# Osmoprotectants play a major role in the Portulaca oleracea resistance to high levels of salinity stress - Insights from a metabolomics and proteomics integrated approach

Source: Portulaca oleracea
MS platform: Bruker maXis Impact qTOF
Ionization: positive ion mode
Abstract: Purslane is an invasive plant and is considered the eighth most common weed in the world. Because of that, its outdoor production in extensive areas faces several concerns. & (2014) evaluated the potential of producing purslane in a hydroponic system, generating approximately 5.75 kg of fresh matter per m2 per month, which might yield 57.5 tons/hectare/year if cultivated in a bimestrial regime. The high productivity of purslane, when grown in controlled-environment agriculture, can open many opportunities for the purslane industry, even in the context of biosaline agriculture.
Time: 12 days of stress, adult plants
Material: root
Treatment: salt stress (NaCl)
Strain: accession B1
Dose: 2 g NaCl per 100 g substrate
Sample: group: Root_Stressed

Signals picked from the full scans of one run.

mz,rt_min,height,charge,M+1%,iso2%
319.3,1.18,8.4e2,-,-,-
320.3,1.19,1.2e3,-,-,-
468.4,1.19,9.7e2,-,-,-
758.9,1.20,1.1e3,-,-,-
372.9,1.20,9.0e2,-,-,-
324.1,1.20,9.0e2,-,-,-
330.3,1.21,1.1e3,-,-,-
492.8,1.21,8.4e2,-,-,-
402.4,1.22,1.1e3,-,-,-
296.3,1.22,9.8e2,-,-,-
353.3,1.22,9.1e2,-,-,-
307.2,1.23,1.8e3,-,-,-
287.2,1.23,1.6e3,-,-,-
362.9,1.23,1.6e3,-,-,-
295.3,1.23,1.6e3,-,-,-
925.7,1.23,8.8e2,-,-,-
518.3,1.23,8.0e2,-,-,-
285.3,1.24,2.5e3,-,-,-
720.2,1.24,1.1e3,-,-,-
415.3,1.24,8.8e2,-,-,-
327.2,1.25,1.5e3,-,-,-
623.0,1.25,1.4e3,-,-,-
695.4,1.26,1.3e3,1,59,-
674.5,1.26,1.1e3,-,-,-
490.9,1.26,1.1e3,-,-,-
867.6,1.26,9.3e2,-,-,-
291.3,1.26,8.3e2,-,-,-
317.2,1.27,1.0e3,-,-,-
323.1,1.28,2.4e3,-,-,-
301.1,1.28,2.0e3,-,-,-
295.3,1.28,1.4e3,-,-,-
310.9,1.28,1.6e3,-,-,-
393.3,1.28,1.2e3,-,-,-
388.3,1.28,1.2e3,-,-,-
452.4,1.28,8.5e2,-,-,-
520.3,1.29,2.1e3,1,30,-
486.3,1.30,1.3e3,-,-,-
311.9,1.30,8.4e2,-,-,-
327.2,1.31,1.7e3,-,-,-
809.6,1.31,1.0e3,-,-,-
331.1,1.32,1.4e3,-,-,-
693.5,1.32,8.1e2,-,-,-
289.2,1.33,1.9e3,-,-,-
358.4,1.33,1.8e3,-,-,-
331.2,1.33,1.6e3,-,-,-
495.8,1.33,1.3e3,-,-,-
436.3,1.33,9.8e2,-,-,-
340.3,1.33,9.1e2,-,-,-
295.3,1.33,1.4e3,-,-,-
604.8,1.33,8.3e2,-,-,-
430.9,1.34,1.4e3,-,-,-
492.9,1.34,9.2e2,-,-,-
323.1,1.35,2.4e3,1,29,-
498.8,1.35,9.2e2,-,-,-
430.4,1.37,1.1e3,-,-,-
299.2,1.37,1.1e3,-,-,-
307.2,1.38,2.1e3,-,-,-
623.0,1.38,1.2e3,-,-,-
549.4,1.38,9.7e2,-,-,-
371.3,1.38,2.5e3,-,-,-
432.3,1.38,8.7e2,-,-,-
331.9,1.38,8.4e2,-,-,-
400.4,1.39,9.2e2,-,-,-
838.6,1.40,9.4e2,-,-,-
1012.7,1.40,9.1e2,-,-,-
430.9,1.41,1.0e3,-,-,-
496.4,1.41,9.8e2,-,-,-
301.1,1.43,1.9e3,-,-,-
362.9,1.43,1.7e3,-,-,-
681.5,1.43,1.0e3,-,-,-
600.4,1.43,8.7e2,-,-,-
296.3,1.43,8.2e2,-,-,-
371.3,1.44,2.3e3,-,-,-
810.1,1.45,1.1e3,-,-,-
468.4,1.46,1.2e3,-,-,-
295.3,1.46,1.2e3,-,-,-
323.1,1.48,2.3e3,-,-,-
526.4,1.48,1.1e3,-,-,-
378.9,1.48,9.0e2,-,-,-
310.9,1.50,1.8e3,-,-,-
570.5,1.50,1.0e3,-,-,-
510.4,1.51,1.1e3,-,-,-
531.9,1.51,1.1e3,-,-,-
424.3,1.51,1.0e3,-,-,-
301.1,1.52,2.3e3,-,-,-
295.9,1.52,1.0e3,-,-,-
299.2,1.52,9.0e2,-,-,-
308.2,1.52,9.0e2,-,-,-
739.5,1.52,8.8e2,-,-,-
482.4,1.53,1.4e3,-,-,-
285.0,1.54,2.1e3,-,-,-
438.4,1.54,1.2e3,-,-,-
926.2,1.54,8.9e2,-,-,-
377.3,1.55,1.1e3,-,-,-
327.2,1.56,1.9e3,-,-,-
339.3,1.56,9.9e2,-,-,-
297.9,1.57,1.5e3,-,-,-
836.3,1.57,8.1e2,-,-,-
331.2,1.58,1.1e3,-,-,-
330.9,1.58,1.0e3,-,-,-
406.3,1.58,8.5e2,-,-,-
287.1,1.58,1.4e3,-,-,-
518.4,1.58,1.3e3,-,-,-
453.8,1.58,9.6e2,-,-,-
313.3,1.59,2.1e3,-,-,-
574.5,1.59,1.2e3,-,-,-
708.5,1.59,8.8e2,-,-,-
430.9,1.60,8.9e2,-,-,-
354.3,1.61,1.1e3,-,-,-
330.2,1.62,9.0e2,-,-,-
307.2,1.63,2.4e3,-,-,-
320.2,1.63,2.3e3,-,-,-
461.4,1.63,1.7e3,-,-,-
373.9,1.63,9.6e2,-,-,-
379.3,1.64,1.4e3,-,-,-
474.4,1.65,2.0e3,1,44,-
604.8,1.65,9.2e2,-,-,-
780.6,1.66,9.4e2,-,-,-
424.4,1.66,8.8e2,-,-,-
934.6,1.67,2.4e3,1,82,-
301.1,1.67,1.7e3,-,-,-
720.2,1.67,8.3e2,-,-,-
307.2,1.68,2.2e3,-,-,-
327.2,1.68,2.1e3,-,-,-
897.1,1.68,1.0e3,-,-,-
526.4,1.68,8.4e2,-,-,-
408.3,1.68,8.2e2,-,-,-
955.6,1.68,2.2e3,1,67,-
362.9,1.68,1.4e3,-,-,-
331.9,1.68,8.0e2,-,-,-
371.3,1.69,2.3e3,-,-,-
339.3,1.69,1.1e3,-,-,-
896.6,1.69,9.8e2,-,-,-
432.3,1.69,9.1e2,-,-,-
751.5,1.69,9.0e2,-,-,-
471.8,1.70,1.8e3,-,-,-
489.8,1.70,1.5e3,-,-,-
430.9,1.70,8.0e2,-,-,-
310.9,1.71,1.7e3,-,-,-
321.2,1.71,1.6e3,-,-,-
372.9,1.71,8.6e2,-,-,-
431.2,1.72,1.1e3,-,-,-
323.1,1.73,2.5e3,-,-,-
378.9,1.73,8.4e2,-,-,-
424.9,1.74,1.6e3,-,-,-
301.1,1.74,1.5e3,-,-,-
295.3,1.74,1.2e3,-,-,-
430.9,1.74,1.1e3,-,-,-
867.6,1.77,8.1e2,-,-,-
589.4,1.78,1.6e3,-,-,-
377.3,1.78,9.1e2,-,-,-
549.4,1.78,8.0e2,-,-,-
307.2,1.78,2.5e3,-,-,-
371.3,1.78,2.4e3,-,-,-
285.0,1.78,1.9e3,-,-,-
362.9,1.78,1.1e3,-,-,-
293.3,1.78,8.8e2,-,-,-
310.9,1.79,1.8e3,-,-,-
629.4,1.80,1.6e3,1,54,-
308.2,1.81,9.7e2,-,-,-
926.2,1.81,9.2e2,-,-,-
661.8,1.81,8.1e2,-,-,-
301.1,1.82,2.1e3,-,-,-
722.5,1.82,9.6e2,-,-,-
327.2,1.83,1.5e3,-,-,-
293.2,1.83,1.4e3,-,-,-
955.2,1.83,8.1e2,-,-,-
362.9,1.83,1.2e3,-,-,-
681.5,1.83,8.2e2,-,-,-
436.3,1.83,8.0e2,-,-,-
371.3,1.84,2.3e3,-,-,-
406.3,1.84,1.0e3,-,-,-
437.2,1.85,1.1e3,-,-,-
461.4,1.85,9.2e2,-,-,-
663.5,1.85,8.3e2,-,-,-
307.2,1.86,2.3e3,-,-,-
359.3,1.86,2.0e3,-,-,-
397.3,1.86,1.6e3,-,-,-
341.3,1.86,1.5e3,-,-,-
368.4,1.86,1.0e3,-,-,-
323.1,1.87,2.1e3,-,-,-
602.5,1.87,1.2e3,-,-,-
632.6,1.87,1.0e3,-,-,-
838.6,1.87,8.9e2,-,-,-
332.3,1.88,8.2e2,-,-,-
327.0,1.88,1.8e3,-,-,-
310.9,1.88,1.7e3,-,-,-
323.1,1.90,2.2e3,-,-,-
488.4,1.90,1.6e3,-,-,-
315.2,1.91,1.1e3,-,-,-
301.1,1.92,1.6e3,-,-,-
492.9,1.92,1.0e3,-,-,-
503.5,1.93,8.2e2,-,-,-
809.6,1.93,8.9e2,-,-,-
710.5,1.94,1.3e3,-,-,-
700.8,1.94,8.4e2,-,-,-
502.5,1.95,1.6e3,-,-,-
407.3,1.95,1.4e3,-,-,-
740.5,1.95,9.7e2,-,-,-
453.8,1.95,9.0e2,-,-,-
1522.0,1.95,8.4e2,-,-,-
425.4,1.95,8.1e2,-,-,-
490.9,1.96,1.1e3,-,-,-
377.3,1.96,9.2e2,-,-,-
306.9,1.96,8.6e2,-,-,-
297.2,1.96,8.4e2,-,-,-
959.9,1.97,1.3e3,-,-,-
336.3,1.97,1.2e3,-,-,-
720.2,1.97,1.0e3,-,-,-
353.3,1.98,1.2e3,-,-,-
345.1,1.98,1.2e3,-,-,-
300.9,1.99,1.2e3,-,-,-
495.8,1.99,8.5e2,-,-,-
758.6,1.99,8.0e2,-,-,-
323.1,2.00,2.4e3,-,-,-
327.2,2.00,2.1e3,-,-,-
285.0,2.00,2.0e3,-,-,-
378.9,2.00,8.3e2,-,-,-
362.9,2.01,1.6e3,-,-,-
293.2,2.02,1.4e3,-,-,-
453.8,2.02,1.3e3,-,-,-
816.9,2.02,8.4e2,-,-,-
295.3,2.03,1.6e3,-,-,-
803.5,2.03,1.3e3,1,57,-
372.3,2.03,1.1e3,-,-,-
961.6,2.03,9.0e2,-,-,-
959.7,2.03,8.9e2,1,73,-
308.2,2.03,8.1e2,-,-,-
1522.0,2.04,1.7e3,-,-,-
301.1,2.04,1.7e3,-,-,-
1223.0,2.04,1.1e3,-,-,-
642.8,2.04,8.6e2,-,-,-
323.1,2.05,2.0e3,-,-,-
362.9,2.05,1.3e3,-,-,-
286.1,2.06,2.2e3,-,-,-
960.6,2.06,1.6e3,-,-,-
393.3,2.07,1.6e3,-,-,-
327.2,2.07,1.3e3,-,-,-
868.1,2.07,8.7e2,-,-,-
954.6,2.08,2.2e3,1,76,-
307.2,2.08,2.0e3,-,-,-
331.9,2.08,8.0e2,-,-,-
959.6,2.08,2.5e3,-,-,-
850.5,2.09,1.8e3,-,-,-
657.4,2.09,1.3e3,-,-,-
617.4,2.09,1.0e3,-,-,-
373.9,2.09,8.7e2,-,-,-
833.5,2.11,1.3e3,-,-,-
896.6,2.11,9.6e2,-,-,-
301.1,2.13,1.6e3,-,-,-
295.3,2.13,1.1e3,-,-,-
327.2,2.14,1.5e3,-,-,-
664.5,2.15,8.4e2,-,-,-
635.5,2.16,1.1e3,-,-,-
495.8,2.16,9.4e2,-,-,-
1210.8,2.17,1.2e3,1,86,-
739.5,2.17,1.2e3,-,-,-
695.5,2.18,1.4e3,1,65,-
354.3,2.18,8.9e2,-,-,-
341.3,2.18,8.6e2,-,-,-
717.4,2.18,1.6e3,-,-,-
312.3,2.18,8.6e2,-,-,-
597.5,2.18,8.4e2,-,-,-
739.4,2.19,9.2e2,-,-,-
372.9,2.19,9.0e2,-,-,-
301.1,2.20,1.7e3,-,-,-
317.2,2.21,1.1e3,-,-,-
327.2,2.22,1.8e3,-,-,-
438.4,2.22,1.0e3,-,-,-
906.7,2.22,9.7e2,-,-,-
758.9,2.22,9.6e2,-,-,-
303.3,2.23,1.1e3,-,-,-
307.2,2.24,2.2e3,-,-,-
453.8,2.24,1.0e3,-,-,-
676.7,2.24,9.4e2,-,-,-
513.8,2.24,8.2e2,-,-,-
720.2,2.24,8.1e2,-,-,-
286.1,2.25,1.9e3,-,-,-
489.8,2.25,1.4e3,-,-,-
675.7,2.25,1.2e3,-,-,-
367.1,2.25,9.8e2,-,-,-
468.4,2.25,8.4e2,-,-,-
406.3,2.25,8.0e2,-,-,-
896.6,2.26,1.0e3,-,-,-
303.3,2.27,1.5e3,-,-,-
838.6,2.27,9.8e2,-,-,-
430.9,2.27,1.1e3,-,-,-
955.2,2.27,8.8e2,-,-,-
516.5,2.28,2.0e3,-,-,-
295.3,2.28,1.1e3,-,-,-
681.5,2.28,8.0e2,-,-,-
440.9,2.29,8.8e2,-,-,-
568.4,2.30,1.9e3,-,-,-
1013.2,2.30,9.0e2,-,-,-
397.3,2.30,8.3e2,-,-,-
569.4,2.31,1.3e3,-,-,-
623.0,2.31,1.2e3,-,-,-
836.5,2.32,1.4e3,-,-,-
809.6,2.32,9.6e2,-,-,-
960.0,2.32,9.5e2,-,-,-
307.2,2.32,2.2e3,-,-,-
327.2,2.32,1.6e3,-,-,-
575.5,2.32,1.0e3,-,-,-
551.4,2.32,9.8e2,-,-,-
961.6,2.33,2.3e3,1,48,-
956.6,2.33,1.8e3,1,69,-
420.3,2.33,9.6e2,-,-,-
954.7,2.34,9.5e2,-,-,-
286.1,2.35,1.8e3,-,-,-
362.9,2.35,1.3e3,-,-,-
461.4,2.35,1.2e3,-,-,-
441.3,2.36,2.3e3,-,-,-
307.2,2.36,2.1e3,-,-,-
575.5,2.36,1.6e3,1,49,-
737.5,2.36,1.3e3,-,-,-
431.2,2.36,9.8e2,-,-,-
880.5,2.36,8.5e2,-,-,-
290.1,2.36,8.2e2,-,-,-
419.3,2.37,2.3e3,-,-,-
857.5,2.37,2.3e3,1,58,-
471.8,2.37,2.1e3,-,-,-
293.2,2.37,2.1e3,-,-,-
331.3,2.37,1.7e3,-,-,-
310.3,2.37,1.1e3,-,-,-
736.5,2.37,1.4e3,-,-,-
925.7,2.37,9.5e2,-,-,-
315.2,2.37,8.8e2,-,-,-
736.5,2.38,2.3e3,-,-,-
457.3,2.38,1.8e3,-,-,-
327.2,2.38,1.7e3,-,-,-
295.3,2.38,1.1e3,-,-,-
879.5,2.38,1.0e3,-,-,-
739.2,2.38,8.2e2,-,-,-
323.1,2.39,2.0e3,-,-,-
440.9,2.39,8.4e2,-,-,-
509.8,2.39,8.1e2,-,-,-
301.1,2.40,1.7e3,-,-,-
312.3,2.40,8.6e2,-,-,-
310.9,2.41,1.3e3,-,-,-
486.3,2.41,1.2e3,-,-,-
372.9,2.41,9.9e2,-,-,-
371.3,2.42,2.4e3,-,-,-
573.5,2.42,1.3e3,-,-,-
693.4,2.42,1.2e3,-,-,-
737.5,2.42,1.1e3,-,-,-
471.8,2.43,1.7e3,-,-,-
671.5,2.43,1.3e3,-,-,-
599.5,2.43,1.3e3,-,-,-
800.5,2.43,1.1e3,-,-,-
809.6,2.43,9.6e2,-,-,-
838.6,2.43,8.5e2,-,-,-
458.3,2.43,8.3e2,-,-,-
741.4,2.44,1.5e3,1,66,-
490.9,2.44,8.2e2,-,-,-
362.9,2.45,1.4e3,-,-,-
954.7,2.45,9.9e2,-,-,-
781.6,2.45,9.2e2,-,-,-
836.6,2.45,8.0e2,-,-,-
306.1,2.46,1.4e3,-,-,-
359.3,2.47,9.4e2,-,-,-
371.3,2.47,2.2e3,-,-,-
467.4,2.47,1.6e3,-,-,-
758.9,2.47,9.2e2,-,-,-
926.2,2.47,8.7e2,-,-,-
323.1,2.48,2.5e3,1,29,-
415.3,2.48,2.0e3,-,-,-
812.6,2.48,1.1e3,-,-,-
468.4,2.49,1.4e3,-,-,-
295.3,2.49,9.6e2,-,-,-
489.8,2.50,1.1e3,-,-,-
896.6,2.50,1.1e3,-,-,-
430.9,2.50,8.6e2,-,-,-
702.5,2.51,1.3e3,-,-,-
867.6,2.51,8.9e2,-,-,-
483.4,2.51,8.0e2,-,-,-
453.3,2.52,1.2e3,-,-,-
300.2,2.52,1.0e3,-,-,-
433.3,2.52,8.2e2,-,-,-
297.2,2.52,8.6e2,-,-,-
371.3,2.53,2.2e3,-,-,-
430.9,2.53,1.2e3,-,-,-
455.3,2.53,1.1e3,-,-,-
685.5,2.53,1.1e3,-,-,-
760.5,2.53,9.8e2,-,-,-
495.8,2.53,8.4e2,-,-,-
323.1,2.54,2.3e3,-,-,-
728.5,2.54,1.8e3,1,66,-
310.9,2.54,1.6e3,-,-,-
301.1,2.54,1.5e3,-,-,-
716.6,2.55,1.5e3,-,-,-
717.6,2.55,1.2e3,-,-,-
450.3,2.55,1.1e3,-,-,-
809.6,2.55,9.8e2,-,-,-
397.3,2.56,8.3e2,-,-,-
449.3,2.57,1.9e3,-,-,-
937.6,2.57,2.1e3,-,-,-
466.3,2.57,1.4e3,-,-,-
315.2,2.57,1.0e3,-,-,-
716.6,2.58,1.9e3,-,-,-
810.6,2.58,9.8e2,-,-,-
